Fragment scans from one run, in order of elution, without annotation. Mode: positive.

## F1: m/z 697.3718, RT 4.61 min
169.077(11)
183.151(24)
195.112(14)
211.140(26)
217.132(21)
229.154(23)
244.132(12)
245.112(13)
263.136(49)
326.207(12)
339.195(13)
344.173(13)
360.190(100)
473.268(26)

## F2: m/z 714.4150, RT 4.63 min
183.150(42)
197.127(22)
215.140(28)
217.132(29)
229.151(69)
230.115(39)
242.152(27)
244.121(25)
245.128(34)
326.203(29)
342.171(28)
376.219(28)
473.271(100)
474.275(57)

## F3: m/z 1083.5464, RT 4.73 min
183.149(15)
215.139(14)
312.160(23)
337.218(12)
365.224(32)
473.279(15)
577.305(12)
609.338(15)
719.322(12)
719.342(13)
839.424(12)
1055.559(19)
1056.560(25)
1083.552(100)

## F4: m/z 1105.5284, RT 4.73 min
77.887(9)
159.094(7)
211.144(7)
229.152(10)
230.113(8)
326.201(8)
344.181(10)
362.118(8)
413.151(7)
543.244(8)
604.246(8)
640.300(8)
787.853(7)
1105.535(100)

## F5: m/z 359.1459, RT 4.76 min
91.055(100)
92.059(13)
110.075(18)
110.095(12)
144.081(16)
159.094(26)
165.112(13)
231.064(12)
247.116(14)
254.134(13)
268.100(12)
269.153(13)
320.194(15)
357.203(14)

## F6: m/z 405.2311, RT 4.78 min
130.063(26)
158.059(24)
195.151(15)
211.178(18)
214.120(100)
215.123(12)
223.144(37)
227.100(12)
229.132(21)
232.127(11)
243.151(22)
293.181(16)
324.208(29)
342.215(20)

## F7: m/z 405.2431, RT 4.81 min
130.060(7)
131.066(5)
158.059(10)
185.163(6)
195.144(7)
202.051(5)
211.129(5)
211.178(8)
214.119(100)
215.124(16)
223.141(10)
243.149(7)
244.130(9)
324.206(10)

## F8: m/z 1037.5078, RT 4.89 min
120.081(26)
219.152(22)
227.100(25)
229.119(26)
235.108(24)
263.102(37)
263.137(100)
264.142(25)
376.185(21)
387.181(18)
444.208(20)
549.245(18)
723.348(30)
724.353(32)

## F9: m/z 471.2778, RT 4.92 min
110.096(54)
118.087(24)
153.101(22)
167.121(27)
195.112(27)
199.104(20)
201.129(27)
213.126(20)
215.109(23)
223.179(75)
269.186(100)
284.101(23)
312.191(95)
313.196(23)

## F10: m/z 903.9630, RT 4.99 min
102.056(65)
120.081(100)
157.097(30)
205.096(30)
215.139(48)
219.134(51)
230.077(23)
423.224(25)
454.200(28)
472.185(26)
683.352(31)
692.852(35)
700.334(24)
794.404(25)

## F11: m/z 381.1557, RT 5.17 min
84.079(4)
105.034(100)
106.037(6)
146.036(16)
159.095(5)
163.061(6)
186.104(6)
203.128(4)
214.103(4)
231.122(25)
232.127(10)
267.089(5)
280.141(7)
381.154(26)

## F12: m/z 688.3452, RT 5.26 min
116.069(11)
129.100(11)
183.149(39)
211.143(41)
229.156(27)
268.069(12)
279.091(12)
326.209(34)
335.147(100)
336.150(21)
363.142(50)
364.146(29)
460.185(11)
622.031(10)

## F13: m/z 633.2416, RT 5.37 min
123.118(7)
129.103(7)
176.992(15)
195.003(23)
215.130(8)
256.961(22)
274.969(15)
285.240(53)
330.994(9)
349.003(100)
350.009(12)
351.007(6)
418.172(7)
633.239(12)

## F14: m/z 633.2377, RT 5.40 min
102.056(18)
176.998(24)
187.102(19)
196.005(21)
256.958(24)
285.239(47)
286.239(20)
326.201(20)
349.006(100)
350.018(30)
351.012(18)
444.500(16)
473.852(19)
493.263(16)

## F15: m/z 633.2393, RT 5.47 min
176.993(27)
195.002(25)
256.957(39)
269.039(29)
274.968(16)
285.241(100)
286.243(24)
330.996(32)
349.006(48)
423.046(15)
461.222(16)
479.237(18)
615.215(10)
633.239(91)

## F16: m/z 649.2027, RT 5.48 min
136.937(24)
228.980(34)
270.922(27)
285.252(30)
290.933(62)
308.945(86)
346.960(47)
364.969(100)
382.977(26)
501.127(37)
557.155(90)
558.164(37)
575.177(43)
576.185(24)

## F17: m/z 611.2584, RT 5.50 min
98.984(7)
155.011(22)
173.020(5)
211.034(4)
229.045(7)
234.976(5)
247.055(3)
285.241(100)
286.245(22)
287.249(3)
290.999(2)
309.013(3)

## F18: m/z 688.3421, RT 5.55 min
116.070(12)
183.148(77)
184.150(8)
211.144(62)
212.148(15)
229.155(18)
250.058(14)
268.069(21)
326.207(40)
335.150(100)
336.151(22)
363.143(51)
364.144(9)
460.197(16)

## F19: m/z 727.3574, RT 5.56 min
116.067(20)
183.148(57)
211.145(75)
212.144(12)
229.154(16)
289.075(13)
326.207(36)
374.160(100)
375.167(50)
402.153(94)
403.151(22)
404.170(12)
499.207(16)
622.014(14)

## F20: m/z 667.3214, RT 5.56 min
129.099(11)
167.062(9)
213.066(8)
264.113(100)
265.116(20)
266.109(8)
292.106(97)
293.110(17)
326.924(7)
439.178(8)
540.009(9)
579.133(9)
622.029(35)
623.014(9)

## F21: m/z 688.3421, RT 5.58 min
116.070(12)
183.148(82)
184.150(10)
211.144(78)
229.154(13)
250.059(15)
268.071(28)
269.073(9)
326.206(18)
335.149(100)
336.153(23)
363.144(66)
364.148(16)
460.193(13)

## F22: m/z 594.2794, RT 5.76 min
98.984(3)
109.101(2)
155.010(11)
173.020(6)
234.976(14)
291.002(12)
299.258(100)
300.260(26)
301.264(3)
309.013(11)
327.020(4)
435.241(2)
515.217(2)
594.279(2)

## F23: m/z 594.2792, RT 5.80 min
98.984(4)
155.011(14)
173.020(4)
198.052(2)
234.976(11)
268.264(2)
291.003(12)
299.257(100)
300.260(21)
309.013(8)
327.023(4)
379.224(2)
594.277(3)

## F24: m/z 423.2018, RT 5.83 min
95.085(3)
109.101(3)
123.116(3)
167.060(4)
185.071(11)
195.055(3)
213.066(6)
229.214(3)
254.248(21)
280.144(43)
281.148(8)
285.242(100)
286.246(4)
308.137(3)

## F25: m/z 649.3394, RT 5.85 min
123.125(2)
155.009(3)
195.001(4)
195.110(2)
256.959(3)
269.041(3)
285.241(10)
287.253(3)
299.255(4)
300.261(2)
348.999(4)
350.001(3)
487.275(3)
649.339(100)

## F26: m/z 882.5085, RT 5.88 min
155.011(4)
198.053(2)
216.063(8)
254.246(11)
285.242(100)
286.245(22)
287.247(4)
365.207(12)
366.206(2)
408.250(26)
409.253(7)
426.259(72)
427.265(18)
428.267(5)

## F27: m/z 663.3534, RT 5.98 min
129.105(3)
135.082(6)
182.075(3)
209.117(5)
269.039(3)
301.080(3)
313.264(3)
349.002(5)
365.110(3)
394.214(3)
437.183(3)
571.187(3)
622.027(7)
663.357(100)

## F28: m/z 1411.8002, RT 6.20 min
155.009(3)
247.057(2)
299.257(100)
300.260(22)
301.264(4)
379.223(4)
435.249(21)
436.251(5)
453.258(24)
454.261(6)
471.268(9)
472.274(2)

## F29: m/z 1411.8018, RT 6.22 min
155.009(3)
247.058(4)
299.257(100)
300.261(20)
301.265(3)
379.225(4)
435.249(22)
436.252(5)
453.259(24)
454.265(7)
471.269(11)
472.273(2)

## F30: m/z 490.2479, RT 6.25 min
120.964(6)
123.116(5)
176.992(31)
195.002(77)
195.039(5)
269.039(14)
299.257(100)
300.260(20)
308.944(8)
364.968(6)
401.205(6)
419.219(5)
475.239(5)
487.290(12)

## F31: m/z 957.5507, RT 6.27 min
195.003(10)
269.035(3)
299.258(13)
300.261(5)
301.267(3)
401.211(4)
435.249(3)
487.284(48)
488.289(16)
489.289(5)
490.288(3)
493.251(100)
494.254(27)
495.252(4)

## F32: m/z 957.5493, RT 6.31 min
172.192(6)
174.984(7)
176.994(13)
195.007(18)
285.237(8)
300.261(8)
431.021(6)
460.205(6)
487.287(51)
488.292(11)
489.293(9)
493.254(100)
494.250(37)
801.199(7)

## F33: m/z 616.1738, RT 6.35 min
147.119(13)
159.110(14)
170.974(13)
207.129(14)
211.032(14)
312.798(13)
433.972(14)
477.975(13)
498.145(14)
539.994(16)
557.157(100)
558.166(29)
614.177(13)
616.168(95)

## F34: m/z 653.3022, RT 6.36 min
98.982(6)
155.008(10)
173.019(6)
211.035(7)
229.046(11)
244.168(6)
327.289(100)
327.352(7)
328.295(30)
329.294(6)
557.162(8)
614.164(6)
616.184(13)
622.013(7)

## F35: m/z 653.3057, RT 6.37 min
95.088(9)
98.983(11)
109.101(7)
137.001(8)
137.130(9)
155.008(27)
211.038(7)
229.047(7)
239.237(14)
313.265(16)
327.288(100)
328.292(34)
331.287(8)
616.177(15)

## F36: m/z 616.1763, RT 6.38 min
129.105(12)
140.902(10)
260.064(10)
286.014(10)
364.114(12)
455.772(10)
477.985(10)
524.253(10)
540.010(15)
555.161(14)
557.160(40)
558.170(17)
614.186(16)
616.173(100)

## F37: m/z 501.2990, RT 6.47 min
137.136(8)
138.066(11)
141.096(9)
164.925(11)
223.064(8)
248.079(8)
301.159(8)
313.265(17)
319.108(8)
339.098(7)
376.003(8)
424.169(8)
481.363(10)
501.305(100)

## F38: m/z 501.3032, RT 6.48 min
107.083(5)
115.087(5)
145.104(5)
147.024(5)
156.040(6)
167.985(6)
175.039(5)
186.129(6)
261.129(5)
313.277(14)
325.345(6)
437.203(7)
472.983(5)
501.303(100)

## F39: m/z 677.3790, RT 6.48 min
130.052(33)
147.071(45)
170.042(23)
198.087(31)
199.074(21)
202.054(24)
217.079(49)
234.106(100)
327.123(20)
327.294(19)
328.126(21)
330.990(27)
359.102(48)
675.272(21)

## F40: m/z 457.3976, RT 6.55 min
108.058(17)
113.108(14)
114.052(25)
116.070(15)
123.116(15)
130.049(15)
133.076(17)
158.082(30)
285.239(19)
380.303(23)
398.323(40)
399.323(21)
423.040(15)
457.397(100)

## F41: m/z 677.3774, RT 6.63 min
130.051(31)
147.077(19)
160.046(11)
162.024(20)
199.068(16)
216.095(19)
217.078(36)
218.089(12)
232.050(13)
234.105(100)
285.121(18)
327.126(33)
407.187(31)
501.309(13)

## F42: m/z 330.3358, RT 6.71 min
81.070(14)
102.095(12)
124.087(13)
131.087(14)
160.980(12)
189.165(11)
204.890(14)
208.117(13)
215.865(13)
262.899(13)
286.334(11)
312.326(25)
315.186(11)
330.332(100)

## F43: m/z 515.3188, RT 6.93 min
89.064(13)
120.081(11)
162.912(11)
196.075(11)
213.009(11)
227.201(14)
297.174(12)
316.122(12)
327.288(18)
331.241(14)
355.012(11)
402.115(14)
443.189(11)
515.316(100)

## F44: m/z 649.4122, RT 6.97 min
173.109(8)
233.045(7)
243.135(7)
309.240(6)
327.282(6)
343.129(7)
346.147(6)
349.056(7)
349.082(6)
354.017(6)
477.198(6)
541.724(7)
627.907(7)
649.411(100)

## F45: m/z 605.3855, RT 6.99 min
125.096(8)
158.055(7)
167.120(7)
172.117(7)
244.081(8)
311.195(7)
313.213(8)
407.053(8)
438.914(8)
497.093(7)
504.348(7)
540.337(7)
547.382(10)
605.385(100)

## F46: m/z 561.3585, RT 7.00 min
89.074(5)
110.074(4)
188.998(4)
198.860(5)
225.096(4)
293.207(9)
317.172(4)
345.190(5)
495.039(4)
503.348(12)
504.350(5)
515.100(5)
530.796(4)
561.359(100)

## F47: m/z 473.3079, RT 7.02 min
125.132(3)
155.073(3)
158.087(3)
167.082(3)
177.157(3)
195.124(3)
249.160(3)
277.202(3)
319.143(4)
338.260(3)
382.028(3)
415.302(19)
455.072(3)
473.305(100)

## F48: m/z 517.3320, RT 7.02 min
132.038(4)
140.070(7)
144.011(5)
156.054(4)
175.121(4)
179.059(4)
219.040(6)
225.016(4)
315.133(4)
338.198(4)
459.332(18)
460.335(10)
515.299(5)
517.332(100)

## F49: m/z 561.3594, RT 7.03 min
109.031(7)
125.138(7)
199.076(7)
229.165(7)
242.098(6)
269.955(7)
335.126(8)
340.086(6)
431.198(7)
455.242(6)
485.296(6)
497.745(6)
503.354(6)
561.358(100)

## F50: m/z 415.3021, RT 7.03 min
90.979(12)
117.068(12)
150.074(11)
157.112(13)
160.055(12)
191.144(12)
199.137(11)
205.091(21)
248.053(11)
260.830(12)
301.137(19)
309.177(12)
335.128(20)
415.303(100)

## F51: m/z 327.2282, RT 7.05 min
91.055(11)
108.093(8)
116.967(8)
121.107(7)
145.126(7)
148.002(7)
155.088(9)
158.105(7)
159.079(9)
213.134(7)
261.930(7)
289.217(7)
304.355(8)
327.227(100)

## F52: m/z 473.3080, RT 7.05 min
86.957(3)
192.137(4)
209.922(4)
218.066(4)
223.147(4)
229.083(5)
234.872(4)
276.821(4)
300.255(4)
415.300(15)
416.304(6)
433.443(4)
433.774(4)
473.303(100)

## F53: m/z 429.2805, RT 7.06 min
126.072(5)
149.031(4)
171.093(4)
177.057(4)
241.993(4)
245.085(4)
334.385(5)
351.817(6)
371.277(15)
372.273(7)
387.228(4)
413.127(4)
427.295(7)
429.281(100)

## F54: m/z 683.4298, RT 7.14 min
98.109(8)
111.027(9)
135.088(8)
158.971(10)
211.148(10)
217.119(9)
227.066(8)
233.113(8)
260.179(9)
301.130(10)
340.189(8)
385.163(10)
578.731(8)
683.428(100)

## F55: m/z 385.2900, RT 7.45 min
80.950(7)
105.066(8)
125.043(8)
214.087(8)
224.081(8)
255.230(9)
270.240(9)
296.287(8)
327.231(15)
327.270(8)
328.231(12)
339.160(8)
368.124(8)
385.294(100)

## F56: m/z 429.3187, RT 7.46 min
121.100(9)
137.133(11)
142.084(11)
153.131(10)
157.099(12)
158.100(12)
181.973(12)
234.087(10)
317.310(10)
324.330(18)
327.233(17)
336.157(11)
349.049(10)
429.318(100)

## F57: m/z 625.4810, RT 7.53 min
327.228(13)
331.955(5)
351.960(4)
393.967(6)
413.976(3)
455.986(7)
475.993(3)
477.989(10)
540.004(17)
541.007(6)
558.013(5)
559.017(5)
622.028(100)
623.031(55)

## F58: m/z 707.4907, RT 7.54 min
87.055(11)
101.055(8)
123.083(7)
144.074(9)
284.252(8)
302.150(7)
345.227(8)
401.004(8)
403.220(8)
427.085(7)
455.110(8)
544.406(8)
597.881(8)
707.488(100)

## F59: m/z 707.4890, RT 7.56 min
212.986(9)
215.013(11)
264.054(9)
266.077(10)
294.279(11)
339.156(12)
343.227(9)
345.232(9)
347.157(10)
360.173(11)
384.234(9)
405.286(12)
564.550(9)
707.488(100)

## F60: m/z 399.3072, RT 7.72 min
87.009(15)
98.960(11)
108.029(13)
116.977(12)
133.974(17)
141.003(12)
201.038(11)
206.969(12)
318.984(11)
328.007(14)
337.982(10)
343.302(11)
355.234(10)
399.310(100)

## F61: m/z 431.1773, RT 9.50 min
94.043(7)
95.103(9)
125.089(7)
145.107(7)
191.083(12)
191.182(7)
195.124(8)
210.989(12)
248.997(7)
250.093(9)
311.302(8)
416.149(23)
429.305(13)
431.177(100)

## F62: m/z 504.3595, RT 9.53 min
107.969(11)
131.032(10)
136.060(10)
163.151(11)
167.992(11)
168.034(10)
235.052(13)
291.115(28)
347.174(100)
348.178(21)
403.232(24)
404.246(18)
501.349(11)
502.399(12)

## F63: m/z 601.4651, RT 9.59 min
139.060(4)
157.104(5)
164.900(4)
184.899(4)
221.065(4)
235.082(4)
246.968(4)
284.269(4)
344.765(4)
346.132(4)
373.209(4)
424.144(4)
591.951(4)
601.464(100)

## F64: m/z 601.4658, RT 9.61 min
90.973(5)
123.123(5)
138.917(5)
162.921(5)
184.888(6)
268.895(6)
307.180(5)
321.245(5)
326.141(5)
371.184(5)
374.020(6)
431.309(5)
498.481(5)
601.463(100)

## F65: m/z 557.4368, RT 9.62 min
101.073(4)
168.044(3)
184.890(3)
197.134(3)
265.244(4)
295.217(3)
305.240(3)
358.172(5)
391.326(3)
422.316(3)
491.344(3)
547.992(3)
554.371(3)
557.439(100)

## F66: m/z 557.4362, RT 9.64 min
162.910(4)
189.025(4)
231.112(4)
246.909(3)
250.077(3)
267.973(3)
307.254(3)
318.795(3)
333.088(3)
508.055(4)
515.019(4)
527.207(3)
555.467(3)
557.434(100)

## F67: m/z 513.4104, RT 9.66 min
97.059(2)
133.102(2)
143.112(2)
168.911(2)
184.888(4)
190.907(2)
250.195(2)
262.851(2)
328.342(2)
388.403(2)
472.343(2)
481.572(2)
482.131(2)
513.411(100)

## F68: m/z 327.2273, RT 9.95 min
88.074(12)
97.108(13)
195.097(11)
195.185(11)
202.099(11)
221.130(10)
227.102(11)
238.250(10)
243.879(15)
256.265(10)
281.217(10)
312.165(12)
325.224(16)
327.230(100)

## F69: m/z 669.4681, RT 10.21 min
82.940(17)
146.911(16)
173.154(14)
177.112(14)
189.014(17)
196.861(14)
284.812(20)
399.175(14)
421.235(21)
622.030(39)
623.169(14)
667.384(23)
667.469(21)
669.458(100)

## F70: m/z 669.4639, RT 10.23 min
115.112(11)
143.091(12)
191.908(11)
204.065(12)
244.849(17)
301.100(11)
387.220(13)
563.365(11)
615.635(14)
621.448(13)
622.018(15)
623.053(14)
667.398(39)
669.468(100)

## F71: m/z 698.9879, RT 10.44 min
136.092(26)
168.039(28)
178.111(34)
191.111(32)
192.998(39)
198.863(32)
252.112(32)
435.045(30)
513.369(31)
559.376(30)
606.275(28)
651.611(29)
694.365(32)
698.987(100)

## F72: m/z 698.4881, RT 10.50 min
113.137(14)
140.959(12)
159.131(12)
175.042(11)
192.909(11)
267.287(12)
327.266(15)
371.177(11)
371.254(11)
414.316(12)
473.133(11)
654.624(11)
660.675(17)
698.487(100)

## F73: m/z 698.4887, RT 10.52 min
107.970(27)
115.110(24)
162.998(22)
167.190(24)
170.961(22)
206.877(22)
327.220(50)
337.237(24)
423.240(24)
430.183(23)
600.270(24)
663.303(22)
692.156(26)
698.487(100)

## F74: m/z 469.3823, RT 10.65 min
131.075(8)
135.081(8)
150.979(9)
162.917(10)
184.878(8)
190.899(8)
196.064(10)
233.045(8)
246.082(9)
287.164(25)
341.217(8)
442.377(8)
467.427(14)
469.379(100)

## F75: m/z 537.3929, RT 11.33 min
90.978(7)
158.962(7)
176.063(5)
258.080(6)
290.265(5)
331.245(5)
343.222(5)
347.201(6)
355.268(7)
385.188(5)
394.316(5)
408.778(6)
535.317(17)
537.394(100)

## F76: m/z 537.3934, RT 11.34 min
90.980(9)
158.968(26)
159.987(10)
190.910(10)
196.117(9)
234.019(9)
234.159(13)
245.132(10)
256.206(9)
256.273(11)
353.146(9)
403.256(13)
535.318(41)
537.397(100)

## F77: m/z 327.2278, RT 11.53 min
117.960(11)
128.969(10)
165.109(12)
189.003(10)
192.877(10)
211.887(13)
215.885(15)
232.868(10)
238.885(13)
245.869(12)
245.891(9)
256.915(10)
325.212(17)
327.229(100)

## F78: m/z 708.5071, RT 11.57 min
175.030(14)
348.183(14)
439.192(25)
440.196(17)
495.264(52)
496.254(44)
551.326(67)
552.340(42)
607.388(61)
608.391(14)
609.396(15)
663.454(100)
664.457(35)
665.470(13)

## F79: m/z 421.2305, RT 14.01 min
90.983(19)
191.033(18)
193.022(20)
201.025(23)
227.036(15)
228.016(16)
229.025(27)
230.021(19)
268.059(100)
269.056(33)
270.059(80)
271.065(21)
309.085(48)
311.080(31)

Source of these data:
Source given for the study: environmental samples
Instrument: maXis
Preparation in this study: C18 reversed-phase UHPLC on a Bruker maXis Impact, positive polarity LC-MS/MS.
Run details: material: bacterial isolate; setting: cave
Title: Cave Bacteria Metabolic Profiling
MassIVE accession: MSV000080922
